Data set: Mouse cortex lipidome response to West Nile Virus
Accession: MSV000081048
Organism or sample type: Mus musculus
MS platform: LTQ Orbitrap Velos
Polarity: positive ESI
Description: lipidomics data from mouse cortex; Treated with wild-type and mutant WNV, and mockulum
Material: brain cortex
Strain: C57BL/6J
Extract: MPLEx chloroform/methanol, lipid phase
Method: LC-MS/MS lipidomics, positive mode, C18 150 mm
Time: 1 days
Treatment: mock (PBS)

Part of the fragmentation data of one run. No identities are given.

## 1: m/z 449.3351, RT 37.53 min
431.451 100
432.365 60
413.142 37
379.323 35
421.252 32
417.288 26
225.070 25
377.283 24
221.179 20
209.042 20
154.959 19
406.439 19
389.371 19
375.077 16
280.102 16
336.413 16
338.147 15
266.822 15
263.249 13
235.181 13
293.349 13
390.363 12
306.221 11
416.095 11
113.074 10
405.019 10
248.095 9
394.053 9
363.931 9
275.256 8
149.116 7
222.174 6
244.018 6
387.453 6
118.062 6
289.161 6

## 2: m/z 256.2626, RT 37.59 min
238.177 100
239.211 58
102.114 19
158.193 15
178.176 13
214.139 12
212.083 10
221.088 9
210.189 9
220.164 7
119.969 7
174.172 6
173.025 6
155.181 6
109.103 6
125.053 6
172.139 6
224.233 5
95.087 5
211.222 4
198.092 4
169.959 3
181.119 2

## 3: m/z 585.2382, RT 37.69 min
568.120 100
211.124 22
339.937 15
566.799 5

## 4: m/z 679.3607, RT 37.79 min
662.615 100
661.518 35
535.463 22
617.173 21
597.719 17
660.505 16
621.805 15
631.641 13
378.143 13
594.094 12
494.325 12
351.321 11
383.440 11
581.508 10
628.615 10
373.432 10
162.194 9
493.356 9
644.550 9
589.579 8
469.438 7
635.438 7
443.368 6
167.089 6
549.195 6
623.555 5
547.374 5
169.079 5
285.117 5
609.345 5
366.379 5
471.267 5
293.202 4
634.415 4
173.045 4
176.089 4

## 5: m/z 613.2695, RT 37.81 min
594.950 100
369.405 59
485.266 42
527.626 33
409.188 28

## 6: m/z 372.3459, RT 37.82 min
283.263 100
327.261 92
354.346 65
356.306 65
330.062 59
317.159 42
355.191 32
260.315 29
312.334 25
208.200 21
328.914 20
194.990 19
269.874 16
302.208 16
242.287 14
289.146 12
287.221 11
196.000 11
259.265 11
267.275 10
298.274 10
252.100 9
352.022 9
197.095 7
284.150 7
177.090 6
183.005 6
231.180 6
266.301 6
209.996 6
161.056 6
148.113 5
309.197 5
101.073 5

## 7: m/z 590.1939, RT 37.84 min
571.533 100
573.401 77
572.522 34
501.474 19
509.458 16
515.279 14
529.483 13
538.582 13
532.305 11
531.317 10
460.280 9
163.051 9
526.443 9
428.198 9
459.172 9
504.957 8
408.328 7
555.546 7
319.343 7
502.225 7
339.118 7
547.525 7
383.174 6
546.466 6
312.099 6
238.088 6
359.226 6
305.178 6
517.397 6
206.043 5
278.191 5
209.194 5
536.426 5
498.512 5
291.069 5
491.119 5

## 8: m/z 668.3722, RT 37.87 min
623.315 100
511.191 26
510.186 19
567.251 13
622.313 10
264.268 5
566.245 5
117.010 5
455.131 5
280.117 4
279.116 4
223.052 4
509.187 4
435.157 3
321.844 3
434.161 3
273.212 3
401.765 3
430.675 3
336.171 2
250.251 2
229.862 2
242.823 2
336.321 2
312.988 2
421.208 2
147.120 2
146.080 2
322.205 2

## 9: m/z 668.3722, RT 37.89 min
623.371 100
622.363 16
650.238 5
583.101 5
570.639 5
638.566 4
526.436 3
651.885 2

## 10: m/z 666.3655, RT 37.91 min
621.309 100
509.184 37
565.246 18
279.113 8
335.176 7
453.121 6
271.205 6
433.152 5
223.051 4
117.010 2
215.143 2
591.305 2

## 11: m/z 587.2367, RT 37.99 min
570.144 100
569.012 18
211.120 16
341.990 10
212.085 8
340.014 4
213.221 4
570.795 3
341.022 2

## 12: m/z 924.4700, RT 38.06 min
509.202 100
837.441 35
124.937 16
142.948 10
735.492 4

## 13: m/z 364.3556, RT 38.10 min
100.056 100
347.268 23
247.225 7
346.225 7
248.131 5
266.305 4
329.398 4
319.288 3
308.185 3
280.252 3
226.282 2
254.184 2
301.124 2

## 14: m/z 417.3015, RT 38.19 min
400.244 100
334.198 49
206.006 23
170.030 8
278.263 4
212.157 3
214.234 3

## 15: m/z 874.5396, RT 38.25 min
856.630 100
689.607 74
787.414 73
776.543 20
874.550 18
857.703 17
814.884 14
788.414 14
865.380 13
671.849 9
785.596 9
707.584 9
829.897 7
768.480 7
769.525 6
844.110 6
739.288 6
845.229 5
622.635 5
675.615 5
658.439 5
817.281 4
696.275 4
418.277 4
507.339 4
607.175 4
441.309 4
773.775 4
801.470 3
690.446 3
688.714 3
587.187 3
815.784 3
596.185 3
591.302 3
741.398 3

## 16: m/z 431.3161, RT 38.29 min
414.257 100
348.207 55
320.851 26
205.986 21
318.880 14
170.025 8
414.983 4
226.257 3
292.325 3
228.160 3
208.809 3

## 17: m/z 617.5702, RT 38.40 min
559.577 100
600.665 28
557.416 26
534.361 18
608.352 12
509.217 12
599.492 12
395.296 11
361.013 9
574.918 8
348.351 8
558.413 7
561.447 6
485.208 6
543.514 6
413.373 6
457.420 6
311.140 6
365.175 6
519.300 6
564.770 6
353.226 6
358.274 6
554.415 5
237.135 5
532.880 4
449.370 4
529.297 4
407.252 4
573.116 4
362.949 4
317.051 4
305.312 4
334.366 4
425.279 3
455.388 3

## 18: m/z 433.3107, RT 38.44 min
433.315 100
416.288 48
350.241 48
98.984 28
208.069 25
170.096 9
210.950 8
292.299 7
208.952 6
349.247 5
415.294 4
226.252 3
207.076 2
206.073 2
320.918 2
209.077 1

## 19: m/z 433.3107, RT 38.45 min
416.262 100
350.207 49
320.881 37
322.893 31
207.987 19
415.246 9
170.023 8
318.892 5
226.231 4
208.836 3
210.933 3
292.257 3
416.934 3
349.215 3
228.274 3
207.096 2

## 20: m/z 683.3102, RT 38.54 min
666.352 100
665.600 23
309.337 10
585.615 7
563.668 7
638.424 6
624.548 5
563.049 5
625.465 4
614.201 3
353.107 3
609.406 3
584.961 3
500.475 3
581.365 3
598.785 3
541.601 3
594.416 3
668.080 3
589.417 2
512.903 2
620.368 2
267.277 2
622.536 2
466.338 2
666.966 2

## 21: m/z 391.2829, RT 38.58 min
279.065 100
148.948 90
113.067 25
260.978 23
166.966 20
373.373 15
331.138 3
335.272 2

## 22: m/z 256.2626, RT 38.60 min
256.260 100
239.202 24
238.213 23
102.128 7
197.048 7
186.209 7
221.129 4
144.135 4
109.134 4
210.145 3
114.131 3
228.056 3
127.034 3
155.031 2
240.023 2
100.093 2
224.172 2
182.125 2
154.071 1
237.242 1
107.014 1
202.180 1
209.204 1
125.070 1
124.088 1
196.044 1
123.167 1

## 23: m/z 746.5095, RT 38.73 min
364.241 100
383.230 66
728.479 44
605.535 29
746.516 17
311.318 8
312.386 6
729.511 5
648.525 4
506.323 4
478.252 4
623.677 3
291.223 3
266.308 2
184.042 2
463.256 2

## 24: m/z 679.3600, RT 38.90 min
661.366 100
341.234 70
662.399 59
406.746 56
643.872 47
635.800 39
373.190 38
564.564 38
547.197 37
520.465 34
477.208 31
574.889 31
534.516 30
660.461 30
479.354 30
621.017 27
670.204 27
561.380 22
632.554 21
408.390 19
461.373 18
412.181 16
417.317 14
592.903 14
175.220 13
227.958 11
624.109 10
401.038 10
513.383 10
383.105 10
646.361 10
616.524 8
277.240 8
594.324 8
553.311 6
337.264 6

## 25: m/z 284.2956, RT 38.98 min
266.233 100
248.235 51
267.222 21
249.225 12
213.161 3
199.167 3
150.087 3
227.247 2
164.146 2
171.144 2

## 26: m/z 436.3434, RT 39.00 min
391.228 100
418.339 19
324.113 16
322.995 11
419.348 11
324.971 6
420.172 4
321.027 3
210.860 3
390.190 3
326.989 2
321.892 2

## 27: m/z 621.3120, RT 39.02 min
565.198 100
433.084 49
509.215 40
335.110 17
271.143 15
377.068 8
603.414 6
278.964 5
453.187 4
295.092 4
215.103 3
241.151 3
434.241 3
351.262 3
566.025 2
311.337 2

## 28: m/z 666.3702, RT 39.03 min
621.309 100
509.184 42
565.246 12
335.176 10
453.121 9
279.114 8
271.205 8
433.153 6
223.051 4
215.142 4

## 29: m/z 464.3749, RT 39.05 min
446.316 100
171.137 96
236.083 71
235.079 56
224.064 45
149.023 38
365.261 23
180.037 23
124.937 15
181.059 15
106.844 14
391.698 11

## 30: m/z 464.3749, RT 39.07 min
419.213 100
446.288 48
447.368 11
464.373 7
379.190 3
171.069 2
420.071 2
256.287 2
